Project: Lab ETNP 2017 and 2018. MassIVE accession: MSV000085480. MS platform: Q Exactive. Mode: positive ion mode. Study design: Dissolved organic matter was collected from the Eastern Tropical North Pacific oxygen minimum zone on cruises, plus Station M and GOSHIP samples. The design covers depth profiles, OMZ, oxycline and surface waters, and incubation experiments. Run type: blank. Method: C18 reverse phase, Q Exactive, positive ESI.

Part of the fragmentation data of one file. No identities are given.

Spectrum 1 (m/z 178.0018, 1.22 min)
1) 172.9963 Th, 100
2) 178.0016 Th, 58
3) 154.9856 Th, 41

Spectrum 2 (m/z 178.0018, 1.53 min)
1) 172.9963 Th, 100
2) 178.0016 Th, 58
3) 154.9856 Th, 43
